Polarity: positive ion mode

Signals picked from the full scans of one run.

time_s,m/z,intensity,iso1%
1065,710.677,5.0e1,-
1065,732.732,4.9e1,-
1065,744.729,4.0e1,-
1065,713.655,3.5e1,-
1065,499.513,2.4e1,-
1065,656.603,6.4e1,-
1065,682.656,6.1e1,-
1065,601.540,5.7e1,-
1065,573.510,5.4e1,-
1065,685.632,5.2e1,-
1065,597.620,4.8e1,-
1065,605.892,4.7e1,-
1065,669.606,4.6e1,-
1065,523.508,4.1e1,-
1065,766.720,3.9e1,-
1065,326.879,2.0e1,-
1066,699.629,5.0e1,-
1066,495.466,2.7e1,-
1067,700.667,6.7e1,-
1067,675.657,6.5e1,-
1067,537.514,5.9e1,-
1067,510.506,5.7e1,-
1067,532.483,4.5e1,-
1067,494.476,4.4e1,-
1067,681.711,3.5e1,-
1067,528.541,3.1e1,-
1067,530.834,2.7e1,-
1067,338.348,2.5e1,-
1067,907.831,1.9e1,-
1067,613.543,5.8e1,-
1067,1210.709,2.1e1,-
1067,447.902,2.0e1,-
1068,520.482,6.4e1,-
1068,557.467,3.0e1,-
1069,152.953,6.2e1,-
1069,107.964,4.8e1,-
1070,224.988,4.4e1,-
1070,404.800,3.8e1,39
1070,263.873,3.7e1,-
1070,158.001,5.0e1,-
1070,178.994,4.3e1,-
1070,592.643,3.5e1,-
1070,108.962,3.0e1,-
1070,366.806,1.7e1,-
1071,420.789,5.1e1,-
1071,430.735,2.0e1,-
1071,165.985,6.6e1,-
1071,358.813,5.3e1,-
1072,122.965,1.5e1,-
1072,313.816,2.8e1,-
1072,139.922,1.6e1,-
1073,109.021,2.3e1,-
1073,139.467,1.1e1,-
1073,461.725,1.1e1,-
1073,174.954,5.7e1,-
1073,528.696,2.1e1,-
1073,360.815,2.1e1,-
1073,170.973,1.3e1,-
1074,239.890,7.0e1,-
1074,294.864,4.8e1,-
1074,371.836,1.5e1,-
1074,201.979,6.0e1,-
1074,175.953,2.3e1,-
1074,127.966,1.9e1,-
1074,488.779,1.1e1,-
1075,126.967,3.9e1,-
1075,156.967,4.6e1,-
1075,110.519,4.1e1,-
1075,263.868,3.6e1,-
1075,129.954,2.8e1,-
1075,230.882,2.5e1,-
1075,109.020,2.1e1,-
1076,169.979,6.8e1,-
1076,408.790,6.3e1,-
1076,112.960,6.0e1,-
1076,259.887,5.6e1,-
1076,304.891,5.6e1,-
1076,127.459,2.0e1,-
1077,180.996,1.2e1,-
1077,490.727,2.6e1,-
1077,185.921,2.4e1,-
1077,136.459,1.8e1,-
1077,480.726,1.3e1,-
1078,210.923,6.0e1,-
1078,149.956,5.3e1,-
1078,455.766,2.8e1,-
1078,426.855,2.6e1,-
1078,172.955,2.5e1,-
1078,500.746,2.2e1,-
1078,607.647,1.8e1,-
1078,186.468,1.5e1,-
1078,185.959,6.2e1,-
1078,131.934,3.1e1,-
1078,453.763,2.2e1,-
1078,133.973,2.1e1,-
1079,236.944,3.8e1,-
1079,345.826,2.0e1,-
1079,132.973,1.1e1,-
1079,293.848,5.3e1,-
1079,125.468,2.3e1,-
1079,384.838,1.4e1,-
1080,136.465,1.6e1,-
1080,105.960,1.4e1,-
1080,262.897,1.1e1,-
1080,166.444,1.1e1,-
1080,338.845,6.4e1,-
1080,144.983,4.9e1,-
1080,350.863,2.7e1,-
1080,223.910,2.7e1,-
1080,332.878,2.2e1,-
1080,185.914,2.1e1,-
1080,206.427,1.4e1,-
1080,110.968,1.1e1,-
1081,386.833,4.8e1,-
1081,131.969,3.1e1,-
1081,309.840,3.1e1,-
1081,146.980,2.8e1,-
1081,451.793,2.2e1,-
1081,537.709,1.8e1,-
1081,422.778,1.6e1,-
1081,300.899,1.5e1,-
1081,110.521,3.9e1,-
1081,140.958,2.7e1,-
1081,117.963,1.9e1,-
1082,223.915,2.8e1,-
1082,249.390,2.6e1,-
1082,108.962,1.5e1,-
1082,605.664,1.4e1,-
1082,499.735,1.1e1,-
1082,250.388,1.0e1,-
1082,185.960,4.9e1,-
1082,172.958,2.2e1,-
1082,134.474,2.1e1,-
1082,145.983,2.1e1,-
1082,375.800,1.8e1,-
1082,484.808,1.5e1,-
1082,125.970,1.4e1,-
1083,115.968,5.2e1,-
1083,475.759,1.5e1,-
1083,173.948,1.4e1,-
1083,174.960,1.1e1,-
1083,165.446,6.3e1,19
1083,310.849,5.4e1,-
1083,275.891,3.2e1,-
1083,699.617,1.6e1,-
1083,322.358,1.4e1,-
1083,136.461,1.3e1,-
1083,104.953,1.2e1,-
1084,140.994,1.3e1,-
1084,139.966,6.5e1,-
1084,310.854,6.3e1,-
1084,305.870,5.8e1,-
1084,127.454,1.9e1,-
1084,220.879,1.2e1,-
1085,287.891,6.5e1,-
1085,131.973,2.0e1,-
1085,306.868,1.7e1,-
1085,145.939,4.2e1,-
1085,607.650,1.2e1,-
1086,236.948,2.8e1,-
1086,131.933,2.2e1,-
1086,455.758,1.9e1,-
1086,412.756,1.9e1,-
1086,166.450,1.3e1,-
1086,500.760,1.0e1,-
1086,142.960,6.1e1,-
1086,169.983,2.3e1,-
1086,304.887,2.1e1,-
1086,311.851,1.6e1,-
1087,299.855,1.5e1,-
1087,308.862,1.4e1,-
1087,578.653,1.2e1,-
1087,338.847,4.5e1,-
1087,156.971,2.6e1,-
1088,363.788,3.5e1,-
1088,144.932,1.8e1,-
1088,185.922,1.4e1,-
1088,277.851,9.9e0,-
1088,241.893,2.6e1,-
1088,309.846,2.0e1,-
1088,151.954,1.0e1,-
1088,176.974,9.6e0,-
1089,144.936,2.1e1,-
1089,210.924,2.1e1,-
1089,156.963,1.5e1,-
1090,153.947,2.4e1,-
1090,260.885,1.5e1,-
1090,310.847,4.2e1,-
1090,259.891,2.6e1,-
1090,149.951,2.3e1,-
1090,100.508,1.9e1,-
1091,115.964,3.3e1,-
1091,275.891,2.6e1,-
1091,490.719,1.7e1,-
1091,174.455,9.7e0,-
1091,184.986,2.2e1,-
1091,183.979,1.3e1,-
1092,145.932,4.5e1,-
1092,100.014,1.1e1,-
1092,203.396,1.1e1,-
